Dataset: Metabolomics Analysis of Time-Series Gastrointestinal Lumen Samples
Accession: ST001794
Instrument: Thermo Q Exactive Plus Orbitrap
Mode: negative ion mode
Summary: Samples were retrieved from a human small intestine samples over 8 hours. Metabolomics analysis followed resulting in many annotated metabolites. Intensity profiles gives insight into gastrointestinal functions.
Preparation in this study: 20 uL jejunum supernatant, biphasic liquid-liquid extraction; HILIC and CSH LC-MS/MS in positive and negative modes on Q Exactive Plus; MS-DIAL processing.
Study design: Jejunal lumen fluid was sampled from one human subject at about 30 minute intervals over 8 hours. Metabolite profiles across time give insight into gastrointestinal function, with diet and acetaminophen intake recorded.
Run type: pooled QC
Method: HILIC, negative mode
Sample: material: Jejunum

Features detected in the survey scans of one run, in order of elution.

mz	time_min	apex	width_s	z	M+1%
133.013	10.91	3.4e5	2	-	-
96.968	10.91	1.2e5	6	-	-
146.960	10.91	1.5e5	3	-	-
96.968	10.94	1.1e5	2	-	-
112.984	10.95	4.8e5	3	-	-
146.960	10.95	1.4e5	1	-	-
128.876	10.96	1.4e5	2	-	-
96.968	10.96	1.1e5	3	-	-
133.013	10.97	3.4e5	5	-	-
146.960	10.97	1.3e5	2	-	-
102.947	10.99	1.9e5	3	-	-
128.876	10.99	1.5e5	3	-	-
136.908	10.99	1.1e5	5	-	-
112.984	11.01	5.0e5	5	-	-
102.947	11.02	2.0e5	2	-	-
136.908	11.03	1.1e5	3	-	-
146.937	11.04	5.6e5	15	-	-
102.947	11.04	2.0e5	2	1	4
160.841	11.06	4.6e5	8	-	-
102.947	11.07	1.9e5	1	-	-
89.023	11.07	2.0e5	1	-	-
146.960	11.07	1.2e5	10	-	-
136.908	11.07	1.0e5	2	-	-
96.968	11.07	1.2e5	7	-	-
133.013	11.08	2.9e5	1	-	-
146.937	11.10	5.4e5	2	-	-
112.984	11.11	4.9e5	2	-	-
132.866	11.11	4.1e5	17	-	-
133.013	11.11	2.7e5	4	1	5
162.838	11.12	5.3e5	17	-	-
126.879	11.12	2.6e5	15	-	-
146.937	11.12	5.5e5	1	-	-
136.908	11.12	1.1e5	6	-	-
170.832	11.14	2.1e5	8	-	-
102.947	11.14	2.0e5	2	-	-
146.937	11.15	5.4e5	2	-	-
128.876	11.15	1.7e5	12	-	-
160.841	11.15	6.7e5	6	-	-
170.832	11.15	2.4e5	11	-	-
172.829	11.15	1.2e5	62	-	-
89.023	11.16	2.0e5	15	-	-
96.968	11.16	1.2e5	3	-	-
146.937	11.20	5.6e5	3	-	-
112.984	11.20	5.2e5	6	-	-
102.947	11.20	2.1e5	2	1	2
96.968	11.21	1.2e5	3	-	-
136.908	11.22	1.1e5	4	-	-
112.984	11.23	5.1e5	4	-	-
96.968	11.23	1.2e5	5	-	-
146.937	11.25	5.8e5	4	-	-
154.973	11.25	1.2e5	20	-	-
126.879	11.26	2.7e5	9	-	-
146.960	11.28	9.9e4	9	-	-
102.947	11.29	2.1e5	4	-	-
146.937	11.30	5.8e5	2	-	-
112.984	11.31	5.3e5	6	-	-
136.908	11.33	1.2e5	6	-	-
146.937	11.33	6.0e5	2	-	-
96.968	11.33	1.2e5	4	-	-
152.977	11.33	1.1e5	19	-	-
126.879	11.34	2.7e5	6	-	-
128.876	11.34	1.7e5	5	-	-
152.977	11.37	1.1e5	2	-	-
146.937	11.38	6.3e5	2	-	-
132.866	11.38	5.0e5	23	-	-
102.947	11.38	2.4e5	2	-	-
154.973	11.38	1.6e5	6	-	-
146.960	11.38	9.6e4	34	-	-
170.832	11.38	2.2e5	6	-	-
126.879	11.38	2.8e5	2	-	-
152.977	11.39	1.3e5	2	-	-
102.947	11.39	2.2e5	3	-	-
112.984	11.42	5.2e5	8	-	-
152.977	11.42	1.2e5	1	-	-
128.876	11.42	1.7e5	1	1	4
96.968	11.43	1.2e5	3	-	-
152.977	11.44	1.5e5	3	-	-
136.908	11.44	1.2e5	1	-	-
170.832	11.46	2.2e5	45	-	-
128.876	11.46	1.8e5	5	1	3
168.835	11.46	1.6e5	62	-	-
136.908	11.47	1.1e5	2	-	-
89.023	11.48	2.0e5	12	1	5
96.968	11.48	1.2e5	2	-	-
154.973	11.48	2.2e5	6	-	-
102.947	11.49	2.5e5	1	-	-
136.908	11.49	1.3e5	4	-	-
146.937	11.49	6.4e5	8	-	-
126.879	11.49	2.9e5	7	-	-
96.968	11.52	1.2e5	4	-	-
128.876	11.54	1.8e5	2	-	-
96.968	11.56	1.1e5	2	-	-
136.908	11.56	1.3e5	5	-	-
112.984	11.58	5.1e5	5	-	-
152.977	11.58	2.1e5	7	-	-
102.947	11.60	2.5e5	3	-	-
128.876	11.60	1.9e5	5	-	-
165.039	11.60	1.3e5	77	-	-
133.013	11.61	1.3e5	2	-	-
102.947	11.61	2.6e5	2	-	-
